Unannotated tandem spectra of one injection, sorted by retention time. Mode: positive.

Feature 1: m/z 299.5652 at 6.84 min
m/z:129.1015 | rel:1.000
m/z:257.1970 | rel:0.309
m/z:275.2082 | rel:0.252
m/z:266.2027 | rel:0.229
m/z:95.0844 | rel:0.178
m/z:147.1125 | rel:0.158
m/z:130.0856 | rel:0.142
m/z:109.1000 | rel:0.099
m/z:101.1062 | rel:0.096
m/z:296.2006 | rel:0.093
m/z:280.8807 | rel:0.086
m/z:274.8780 | rel:0.070
m/z:130.1043 | rel:0.064
m/z:285.8873 | rel:0.063
m/z:240.1708 | rel:0.062
m/z:258.1912 | rel:0.058
m/z:266.7048 | rel:0.056
m/z:104.0517 | rel:0.048
m/z:276.2100 | rel:0.044
m/z:293.8990 | rel:0.044
m/z:281.2151 | rel:0.043
m/z:105.0686 | rel:0.038

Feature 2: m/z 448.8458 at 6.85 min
m/z:448.8492 | rel:1.000
m/z:129.1015 | rel:0.193
m/z:439.8434 | rel:0.147
m/z:440.3446 | rel:0.089
m/z:257.1968 | rel:0.071
m/z:275.2079 | rel:0.049
m/z:147.1124 | rel:0.046
m/z:338.3057 | rel:0.045
m/z:403.3021 | rel:0.039
m/z:130.0857 | rel:0.031
m/z:440.8457 | rel:0.025
m/z:322.7455 | rel:0.025
m/z:385.2924 | rel:0.024
m/z:101.1061 | rel:0.018
m/z:430.8387 | rel:0.016
m/z:130.1047 | rel:0.015
m/z:431.3363 | rel:0.013
m/z:266.2037 | rel:0.013
m/z:240.1703 | rel:0.011
m/z:313.7397 | rel:0.010
m/z:340.2594 | rel:0.009
m/z:445.3091 | rel:0.009

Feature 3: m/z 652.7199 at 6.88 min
m/z:133.0859 | rel:1.000
m/z:177.1119 | rel:0.767
m/z:155.0983 | rel:0.409
m/z:221.1389 | rel:0.345
m/z:199.1248 | rel:0.275
m/z:448.8489 | rel:0.270
m/z:124.0802 | rel:0.264
m/z:102.0665 | rel:0.211
m/z:146.0934 | rel:0.208
m/z:243.1527 | rel:0.188
m/z:265.1638 | rel:0.165
m/z:314.1711 | rel:0.150
m/z:449.3488 | rel:0.149
m/z:168.1051 | rel:0.114
m/z:144.0762 | rel:0.096
m/z:117.0909 | rel:0.094
m/z:166.0894 | rel:0.088
m/z:441.8395 | rel:0.066
m/z:445.2101 | rel:0.065
m/z:309.1902 | rel:0.065
m/z:190.1199 | rel:0.063
m/z:131.0681 | rel:0.061

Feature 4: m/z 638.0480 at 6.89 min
m/z:133.0851 | rel:1.000
m/z:177.1110 | rel:0.652
m/z:448.8499 | rel:0.564
m/z:124.0794 | rel:0.375
m/z:583.9269 | rel:0.345
m/z:304.1538 | rel:0.315
m/z:449.3502 | rel:0.242
m/z:221.1393 | rel:0.241
m/z:561.9396 | rel:0.229
m/z:102.0664 | rel:0.224
m/z:146.0948 | rel:0.219
m/z:131.0700 | rel:0.203
m/z:265.1628 | rel:0.190
m/z:581.9538 | rel:0.181
m/z:160.0420 | rel:0.177
m/z:199.1277 | rel:0.174
m/z:155.0995 | rel:0.169
m/z:389.9517 | rel:0.165
m/z:375.2957 | rel:0.159
m/z:441.8412 | rel:0.157
m/z:166.0892 | rel:0.154
m/z:388.3039 | rel:0.138

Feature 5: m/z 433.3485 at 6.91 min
m/z:100.1109 | rel:1.000
m/z:156.1013 | rel:0.191
m/z:368.2904 | rel:0.190
m/z:433.3513 | rel:0.158
m/z:128.1062 | rel:0.157
m/z:241.1906 | rel:0.089
m/z:213.1960 | rel:0.083
m/z:371.3125 | rel:0.068
m/z:101.1140 | rel:0.067
m/z:313.2599 | rel:0.046
m/z:369.2928 | rel:0.042
m/z:129.1027 | rel:0.032
m/z:283.2009 | rel:0.026
m/z:114.0903 | rel:0.020
m/z:142.0851 | rel:0.020

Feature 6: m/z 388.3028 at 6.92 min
m/z:388.3053 | rel:1.000
m/z:385.2921 | rel:0.257
m/z:129.1014 | rel:0.164
m/z:382.3023 | rel:0.135
m/z:385.7937 | rel:0.107
m/z:294.8921 | rel:0.052
m/z:376.7795 | rel:0.046
m/z:257.1969 | rel:0.043
m/z:382.9660 | rel:0.043
m/z:378.2843 | rel:0.037
m/z:95.0846 | rel:0.031
m/z:386.2941 | rel:0.029
m/z:233.1637 | rel:0.020
m/z:377.2816 | rel:0.020
m/z:374.2900 | rel:0.019
m/z:383.3019 | rel:0.019
m/z:295.2252 | rel:0.018
m/z:383.9507 | rel:0.018
m/z:378.7854 | rel:0.018
m/z:104.0521 | rel:0.016
m/z:374.9533 | rel:0.016
m/z:97.0997 | rel:0.014

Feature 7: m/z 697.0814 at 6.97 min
m/z:133.0851 | rel:1.000
m/z:177.1119 | rel:0.715
m/z:155.0992 | rel:0.375
m/z:199.1249 | rel:0.324
m/z:581.9531 | rel:0.321
m/z:221.1384 | rel:0.317
m/z:243.1515 | rel:0.254
m/z:124.0807 | rel:0.246
m/z:265.1635 | rel:0.208
m/z:582.4544 | rel:0.170
m/z:102.0667 | rel:0.151
m/z:146.0935 | rel:0.150
m/z:175.0974 | rel:0.137
m/z:117.0897 | rel:0.136
m/z:168.1076 | rel:0.127
m/z:309.1902 | rel:0.127
m/z:388.3051 | rel:0.110
m/z:145.0731 | rel:0.099
m/z:188.1031 | rel:0.091
m/z:134.0883 | rel:0.089
m/z:232.1270 | rel:0.086
m/z:144.0733 | rel:0.083

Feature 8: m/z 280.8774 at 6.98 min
m/z:220.0885 | rel:1.000
m/z:129.1015 | rel:0.404
m/z:205.1010 | rel:0.260
m/z:235.1117 | rel:0.171
m/z:221.0915 | rel:0.168
m/z:192.0932 | rel:0.157
m/z:257.1975 | rel:0.147
m/z:95.0839 | rel:0.131
m/z:203.0857 | rel:0.070
m/z:263.1078 | rel:0.070
m/z:97.1003 | rel:0.057
m/z:231.0797 | rel:0.056
m/z:104.0514 | rel:0.040
m/z:109.1002 | rel:0.038
m/z:101.1057 | rel:0.033
m/z:236.1144 | rel:0.032
m/z:222.0946 | rel:0.032
m/z:115.0853 | rel:0.031
m/z:107.0843 | rel:0.030
m/z:206.1042 | rel:0.028
m/z:204.0888 | rel:0.027
m/z:140.1060 | rel:0.027

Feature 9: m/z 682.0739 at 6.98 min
m/z:581.9545 | rel:1.000
m/z:582.4557 | rel:0.822
m/z:177.1119 | rel:0.549
m/z:388.3059 | rel:0.544
m/z:133.0845 | rel:0.514
m/z:512.2496 | rel:0.411
m/z:530.2593 | rel:0.269
m/z:582.9614 | rel:0.212
m/z:221.1385 | rel:0.205
m/z:388.9781 | rel:0.197
m/z:413.1823 | rel:0.191
m/z:144.0756 | rel:0.168
m/z:364.7863 | rel:0.148
m/z:329.1812 | rel:0.147
m/z:243.1515 | rel:0.142
m/z:621.9495 | rel:0.138
m/z:117.0892 | rel:0.118
m/z:160.0439 | rel:0.118
m/z:102.0660 | rel:0.116
m/z:531.2649 | rel:0.116
m/z:385.2933 | rel:0.112
m/z:124.0800 | rel:0.109

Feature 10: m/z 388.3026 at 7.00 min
m/z:388.3054 | rel:1.000
m/z:385.2919 | rel:0.187
m/z:382.3021 | rel:0.083
m/z:129.1015 | rel:0.083
m/z:385.7940 | rel:0.082
m/z:294.8918 | rel:0.036
m/z:382.9686 | rel:0.036
m/z:376.7789 | rel:0.031
m/z:257.1963 | rel:0.028
m/z:386.2940 | rel:0.021
m/z:295.2253 | rel:0.019
m/z:374.2906 | rel:0.018
m/z:383.3029 | rel:0.014
m/z:369.9525 | rel:0.014
m/z:363.9485 | rel:0.010
m/z:366.3358 | rel:0.010
m/z:377.2830 | rel:0.010
m/z:376.9634 | rel:0.010
m/z:95.0847 | rel:0.009
m/z:368.2866 | rel:0.009
m/z:130.1053 | rel:0.008
m/z:109.0997 | rel:0.008

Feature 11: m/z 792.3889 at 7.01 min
m/z:413.1815 | rel:1.000
m/z:512.2497 | rel:0.636
m/z:159.0915 | rel:0.386
m/z:431.1922 | rel:0.313
m/z:130.0643 | rel:0.272
m/z:414.1846 | rel:0.221
m/z:296.1240 | rel:0.215
m/z:312.1341 | rel:0.206
m/z:530.2602 | rel:0.195
m/z:513.2525 | rel:0.186
m/z:270.1234 | rel:0.170
m/z:330.1445 | rel:0.106
m/z:253.0969 | rel:0.083
m/z:144.0648 | rel:0.082
m/z:432.1954 | rel:0.077
m/z:284.1243 | rel:0.067
m/z:263.1424 | rel:0.066
m/z:531.2641 | rel:0.056
m/z:260.1391 | rel:0.054
m/z:387.1655 | rel:0.050
m/z:187.0865 | rel:0.050
m/z:643.3447 | rel:0.049

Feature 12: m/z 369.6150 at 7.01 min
m/z:129.1020 | rel:1.000
m/z:100.1105 | rel:0.470
m/z:257.1964 | rel:0.377
m/z:347.7250 | rel:0.360
m/z:120.0787 | rel:0.354
m/z:362.7882 | rel:0.305
m/z:348.2245 | rel:0.298
m/z:330.1806 | rel:0.276
m/z:95.0835 | rel:0.269
m/z:130.0870 | rel:0.239
m/z:147.1128 | rel:0.230
m/z:366.2812 | rel:0.218
m/z:312.2883 | rel:0.213
m/z:364.2855 | rel:0.203
m/z:365.7847 | rel:0.201
m/z:367.1328 | rel:0.186
m/z:275.2066 | rel:0.162
m/z:354.2800 | rel:0.162
m/z:156.1003 | rel:0.161
m/z:111.0533 | rel:0.159
m/z:357.7812 | rel:0.154
m/z:361.3173 | rel:0.140

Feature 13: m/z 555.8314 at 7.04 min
m/z:133.0854 | rel:1.000
m/z:177.1121 | rel:0.708
m/z:102.0663 | rel:0.535
m/z:124.0801 | rel:0.471
m/z:155.0979 | rel:0.354
m/z:146.0930 | rel:0.345
m/z:221.1380 | rel:0.330
m/z:199.1260 | rel:0.260
m/z:265.1653 | rel:0.174
m/z:243.1513 | rel:0.166
m/z:168.1071 | rel:0.144
m/z:411.7073 | rel:0.143
m/z:435.8246 | rel:0.131
m/z:144.0765 | rel:0.117
m/z:441.8395 | rel:0.101
m/z:436.3248 | rel:0.096
m/z:190.1203 | rel:0.096
m/z:117.0904 | rel:0.082
m/z:415.6752 | rel:0.073
m/z:309.1899 | rel:0.073
m/z:412.2077 | rel:0.072
m/z:210.1150 | rel:0.070

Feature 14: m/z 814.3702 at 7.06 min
m/z:814.3733 | rel:1.000
m/z:683.3342 | rel:0.141
m/z:133.0858 | rel:0.130
m/z:177.1122 | rel:0.074
m/z:144.0761 | rel:0.072
m/z:166.0899 | rel:0.070
m/z:304.1531 | rel:0.070
m/z:637.3299 | rel:0.056
m/z:188.1033 | rel:0.051
m/z:102.0666 | rel:0.049
m/z:574.9453 | rel:0.046
m/z:570.2523 | rel:0.046
m/z:413.1834 | rel:0.045
m/z:684.3376 | rel:0.044
m/z:232.1294 | rel:0.042
m/z:210.1157 | rel:0.041
m/z:129.1012 | rel:0.041
m/z:581.9548 | rel:0.037
m/z:530.2629 | rel:0.033
m/z:665.3246 | rel:0.032
m/z:812.4441 | rel:0.032
m/z:512.2465 | rel:0.031

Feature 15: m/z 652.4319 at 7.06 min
m/z:304.1541 | rel:1.000
m/z:133.0861 | rel:0.840
m/z:177.1117 | rel:0.530
m/z:581.9552 | rel:0.512
m/z:124.0801 | rel:0.373
m/z:582.4574 | rel:0.332
m/z:199.1248 | rel:0.322
m/z:102.0661 | rel:0.310
m/z:221.1372 | rel:0.288
m/z:188.1022 | rel:0.191
m/z:265.1642 | rel:0.181
m/z:155.0982 | rel:0.173
m/z:436.3270 | rel:0.155
m/z:210.1164 | rel:0.152
m/z:305.1580 | rel:0.151
m/z:574.9456 | rel:0.143
m/z:435.8267 | rel:0.143
m/z:329.1811 | rel:0.142
m/z:512.2498 | rel:0.127
m/z:575.4459 | rel:0.125
m/z:146.0928 | rel:0.124
m/z:243.1505 | rel:0.123

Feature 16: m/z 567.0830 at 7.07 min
m/z:133.0853 | rel:1.000
m/z:177.1119 | rel:0.535
m/z:124.0794 | rel:0.405
m/z:102.0663 | rel:0.390
m/z:304.1534 | rel:0.326
m/z:155.0985 | rel:0.304
m/z:563.3207 | rel:0.292
m/z:146.0928 | rel:0.284
m/z:221.1380 | rel:0.281
m/z:199.1254 | rel:0.257
m/z:265.1638 | rel:0.170
m/z:168.1052 | rel:0.138
m/z:243.1504 | rel:0.119
m/z:166.0900 | rel:0.114
m/z:188.1037 | rel:0.107
m/z:563.8231 | rel:0.098
m/z:564.3199 | rel:0.097
m/z:117.0896 | rel:0.088
m/z:104.0519 | rel:0.075
m/z:144.0760 | rel:0.072
m/z:131.0702 | rel:0.068
m/z:305.1578 | rel:0.064

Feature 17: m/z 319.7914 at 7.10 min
m/z:129.0691 | rel:1.000
m/z:304.1541 | rel:0.282
m/z:157.0643 | rel:0.243
m/z:133.0641 | rel:0.241
m/z:310.7896 | rel:0.160
m/z:175.0751 | rel:0.157
m/z:192.1016 | rel:0.148
m/z:302.2764 | rel:0.135
m/z:130.0723 | rel:0.109
m/z:311.2904 | rel:0.067
m/z:115.0531 | rel:0.065
m/z:95.0845 | rel:0.059
m/z:132.0800 | rel:0.056
m/z:319.7948 | rel:0.052
m/z:305.1573 | rel:0.051
m/z:123.1156 | rel:0.051
m/z:109.1002 | rel:0.047
m/z:302.7775 | rel:0.047
m/z:129.1012 | rel:0.039
m/z:174.0909 | rel:0.035
m/z:158.0676 | rel:0.026
m/z:311.7920 | rel:0.025

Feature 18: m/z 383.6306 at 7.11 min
m/z:378.2854 | rel:1.000
m/z:379.3145 | rel:0.653
m/z:344.1464 | rel:0.514
m/z:378.7860 | rel:0.486
m/z:129.1016 | rel:0.430
m/z:378.8211 | rel:0.298
m/z:377.9627 | rel:0.276
m/z:304.1534 | rel:0.274
m/z:370.3076 | rel:0.231
m/z:115.0857 | rel:0.210
m/z:369.7724 | rel:0.201
m/z:379.8166 | rel:0.188
m/z:381.2748 | rel:0.188
m/z:290.2194 | rel:0.163
m/z:257.1960 | rel:0.161
m/z:380.7708 | rel:0.154
m/z:95.0841 | rel:0.151
m/z:345.1510 | rel:0.124
m/z:151.0858 | rel:0.088
m/z:370.8076 | rel:0.087
m/z:369.2787 | rel:0.083
m/z:370.2762 | rel:0.082

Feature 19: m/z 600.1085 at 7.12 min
m/z:304.1538 | rel:1.000
m/z:133.0852 | rel:0.781
m/z:177.1118 | rel:0.585
m/z:574.9463 | rel:0.516
m/z:575.4474 | rel:0.393
m/z:124.0799 | rel:0.377
m/z:102.0660 | rel:0.300
m/z:155.0984 | rel:0.287
m/z:221.1385 | rel:0.274
m/z:438.3037 | rel:0.246
m/z:199.1252 | rel:0.236
m/z:305.1578 | rel:0.223
m/z:146.0927 | rel:0.210
m/z:438.8076 | rel:0.176
m/z:435.8226 | rel:0.139
m/z:243.1516 | rel:0.136
m/z:168.1067 | rel:0.132
m/z:575.9488 | rel:0.130
m/z:265.1648 | rel:0.126
m/z:581.9534 | rel:0.113
m/z:582.4550 | rel:0.108
m/z:322.1650 | rel:0.098

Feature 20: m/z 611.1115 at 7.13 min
m/z:133.0854 | rel:1.000
m/z:177.1120 | rel:0.645
m/z:124.0797 | rel:0.457
m/z:102.0662 | rel:0.431
m/z:155.0982 | rel:0.417
m/z:304.1541 | rel:0.396
m/z:146.0929 | rel:0.373
m/z:221.1381 | rel:0.346
m/z:199.1246 | rel:0.279
m/z:243.1513 | rel:0.156
m/z:265.1646 | rel:0.145
m/z:168.1067 | rel:0.140
m/z:305.1572 | rel:0.084
m/z:166.0895 | rel:0.082
m/z:190.1195 | rel:0.080
m/z:309.1904 | rel:0.080
m/z:131.0697 | rel:0.070
m/z:117.0903 | rel:0.059
m/z:144.0765 | rel:0.056
m/z:210.1161 | rel:0.056
m/z:188.1028 | rel:0.053
m/z:175.0966 | rel:0.050

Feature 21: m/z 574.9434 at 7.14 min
m/z:133.0849 | rel:1.000
m/z:574.9462 | rel:0.874
m/z:124.0797 | rel:0.606
m/z:304.1537 | rel:0.594
m/z:177.1124 | rel:0.575
m/z:102.0663 | rel:0.562
m/z:146.0927 | rel:0.424
m/z:410.3411 | rel:0.231
m/z:166.0896 | rel:0.224
m/z:155.0986 | rel:0.194
m/z:117.0905 | rel:0.186
m/z:409.8383 | rel:0.186
m/z:129.0683 | rel:0.183
m/z:410.8454 | rel:0.173
m/z:168.1067 | rel:0.169
m/z:221.1389 | rel:0.148
m/z:129.1021 | rel:0.137
m/z:188.1039 | rel:0.136
m/z:144.0759 | rel:0.129
m/z:387.8275 | rel:0.126
m/z:210.1155 | rel:0.121
m/z:175.0756 | rel:0.110

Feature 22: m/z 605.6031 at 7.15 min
m/z:304.1542 | rel:1.000
m/z:133.0851 | rel:0.510
m/z:177.1123 | rel:0.283
m/z:124.0800 | rel:0.244
m/z:305.1570 | rel:0.225
m/z:102.0667 | rel:0.224
m/z:602.2917 | rel:0.214
m/z:146.0932 | rel:0.179
m/z:221.1375 | rel:0.168
m/z:155.0992 | rel:0.152
m/z:442.8489 | rel:0.115
m/z:603.2979 | rel:0.105
m/z:199.1251 | rel:0.096
m/z:445.3127 | rel:0.095
m/z:440.8601 | rel:0.091
m/z:168.1065 | rel:0.085
m/z:581.9529 | rel:0.085
m/z:243.1505 | rel:0.078
m/z:166.0899 | rel:0.078
m/z:582.4562 | rel:0.078
m/z:441.8634 | rel:0.077
m/z:117.0899 | rel:0.076

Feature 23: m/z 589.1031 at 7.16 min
m/z:133.0851 | rel:1.000
m/z:304.1529 | rel:0.834
m/z:177.1123 | rel:0.671
m/z:124.0800 | rel:0.490
m/z:146.0932 | rel:0.461
m/z:102.0662 | rel:0.372
m/z:221.1374 | rel:0.320
m/z:144.0769 | rel:0.228
m/z:155.0986 | rel:0.215
m/z:267.1337 | rel:0.213
m/z:117.0896 | rel:0.203
m/z:322.1648 | rel:0.199
m/z:199.1254 | rel:0.196
m/z:430.3029 | rel:0.188
m/z:305.1588 | rel:0.170
m/z:243.1513 | rel:0.156
m/z:168.1065 | rel:0.153
m/z:188.1027 | rel:0.148
m/z:265.1642 | rel:0.128
m/z:190.1203 | rel:0.110
m/z:574.9425 | rel:0.107
m/z:309.1884 | rel:0.102

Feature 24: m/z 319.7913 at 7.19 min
m/z:129.0690 | rel:1.000
m/z:304.1539 | rel:0.245
m/z:133.0641 | rel:0.244
m/z:157.0643 | rel:0.239
m/z:175.0751 | rel:0.165
m/z:192.1015 | rel:0.123
m/z:130.0724 | rel:0.109
m/z:302.2765 | rel:0.087
m/z:115.0532 | rel:0.078
m/z:310.7898 | rel:0.045
m/z:305.1571 | rel:0.045
m/z:132.0799 | rel:0.045
m/z:95.0843 | rel:0.032
m/z:174.0910 | rel:0.031
m/z:302.7783 | rel:0.031
m/z:158.0681 | rel:0.027
m/z:134.0674 | rel:0.025
m/z:176.0787 | rel:0.022

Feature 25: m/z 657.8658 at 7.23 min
m/z:133.0848 | rel:1.000
m/z:304.1540 | rel:0.658
m/z:177.1117 | rel:0.563
m/z:124.0797 | rel:0.538
m/z:102.0660 | rel:0.516
m/z:146.0926 | rel:0.318
m/z:221.1378 | rel:0.284
m/z:199.1254 | rel:0.271
m/z:328.1870 | rel:0.260
m/z:155.0982 | rel:0.239
m/z:322.1648 | rel:0.228
m/z:341.1379 | rel:0.214
m/z:329.1831 | rel:0.200
m/z:166.0893 | rel:0.199
m/z:144.0762 | rel:0.164
m/z:190.1190 | rel:0.159
m/z:188.1025 | rel:0.154
m/z:232.1321 | rel:0.138
m/z:501.7162 | rel:0.138
m/z:305.1574 | rel:0.137
m/z:300.1913 | rel:0.128
m/z:459.2282 | rel:0.099

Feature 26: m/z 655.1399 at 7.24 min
m/z:133.0850 | rel:1.000
m/z:177.1115 | rel:0.772
m/z:221.1382 | rel:0.404
m/z:304.1536 | rel:0.404
m/z:102.0664 | rel:0.389
m/z:155.0982 | rel:0.388
m/z:124.0799 | rel:0.367
m/z:146.0936 | rel:0.358
m/z:328.1861 | rel:0.250
m/z:265.1634 | rel:0.235
m/z:199.1259 | rel:0.225
m/z:243.1514 | rel:0.220
m/z:232.1312 | rel:0.200
m/z:168.1067 | rel:0.200
m/z:322.1648 | rel:0.188
m/z:188.1019 | rel:0.185
m/z:166.0898 | rel:0.168
m/z:144.0766 | rel:0.154
m/z:459.2260 | rel:0.149
m/z:329.1843 | rel:0.137
m/z:572.3173 | rel:0.132
m/z:254.1422 | rel:0.128

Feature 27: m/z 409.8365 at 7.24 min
m/z:400.8333 | rel:1.000
m/z:205.0972 | rel:0.926
m/z:409.8393 | rel:0.772
m/z:401.3373 | rel:0.482
m/z:392.3219 | rel:0.373
m/z:177.1027 | rel:0.203
m/z:298.7889 | rel:0.187
m/z:401.8380 | rel:0.176
m/z:129.1013 | rel:0.172
m/z:392.8209 | rel:0.165
m/z:225.1223 | rel:0.159
m/z:206.0998 | rel:0.115
m/z:95.0848 | rel:0.106
m/z:109.0998 | rel:0.093
m/z:384.3085 | rel:0.089
m/z:383.8104 | rel:0.075
m/z:391.3129 | rel:0.075
m/z:123.1160 | rel:0.070
m/z:374.8009 | rel:0.070
m/z:223.1053 | rel:0.067
m/z:311.7339 | rel:0.063
m/z:402.3382 | rel:0.062

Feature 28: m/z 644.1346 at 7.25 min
m/z:304.1537 | rel:1.000
m/z:133.0850 | rel:0.889
m/z:177.1117 | rel:0.564
m/z:102.0663 | rel:0.493
m/z:320.1252 | rel:0.349
m/z:124.0800 | rel:0.283
m/z:146.0929 | rel:0.282
m/z:221.1373 | rel:0.233
m/z:344.1454 | rel:0.217
m/z:322.1646 | rel:0.217
m/z:155.0988 | rel:0.213
m/z:168.1056 | rel:0.187
m/z:243.1486 | rel:0.183
m/z:305.1570 | rel:0.174
m/z:166.0896 | rel:0.153
m/z:117.0897 | rel:0.144
m/z:144.0761 | rel:0.140
m/z:190.1214 | rel:0.128
m/z:210.1160 | rel:0.128
m/z:265.1626 | rel:0.123
m/z:188.1039 | rel:0.120
m/z:199.1241 | rel:0.110

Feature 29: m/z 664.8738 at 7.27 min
m/z:344.1465 | rel:1.000
m/z:342.2019 | rel:0.607
m/z:329.1817 | rel:0.396
m/z:225.1235 | rel:0.302
m/z:473.2421 | rel:0.273
m/z:243.1336 | rel:0.230
m/z:345.1499 | rel:0.211
m/z:187.1073 | rel:0.175
m/z:314.2072 | rel:0.169
m/z:428.2491 | rel:0.123
m/z:343.2056 | rel:0.113
m/z:586.3257 | rel:0.101
m/z:642.3805 | rel:0.089
m/z:133.0852 | rel:0.084
m/z:330.1849 | rel:0.071
m/z:474.2455 | rel:0.053
m/z:664.8761 | rel:0.051
m/z:258.1445 | rel:0.048
m/z:579.3350 | rel:0.048
m/z:177.1118 | rel:0.048
m/z:143.1172 | rel:0.042
m/z:124.0793 | rel:0.040

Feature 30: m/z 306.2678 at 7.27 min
m/z:129.0690 | rel:1.000
m/z:157.0646 | rel:0.246
m/z:133.0642 | rel:0.215
m/z:95.0843 | rel:0.200
m/z:129.1015 | rel:0.144
m/z:130.0723 | rel:0.137
m/z:135.1164 | rel:0.135
m/z:175.0752 | rel:0.133
m/z:119.0846 | rel:0.120
m/z:304.1539 | rel:0.114
m/z:109.1002 | rel:0.095
m/z:192.1024 | rel:0.085
m/z:115.0532 | rel:0.083
m/z:107.0845 | rel:0.082
m/z:279.7476 | rel:0.075
m/z:121.1001 | rel:0.071
m/z:174.0924 | rel:0.068
m/z:133.1013 | rel:0.064
m/z:306.2715 | rel:0.064
m/z:137.0950 | rel:0.061
m/z:123.1153 | rel:0.054
m/z:132.0791 | rel:0.048

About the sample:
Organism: Photorhabdus or Xenorhabdus
Instrument: impact
Preparation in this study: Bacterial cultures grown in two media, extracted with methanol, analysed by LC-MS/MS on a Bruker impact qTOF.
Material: bacterial culture extract
Method: Bruker impact qTOF LC-MS/MS
Extract: methanol
Study: PhotoXeno Thai screen
Accession: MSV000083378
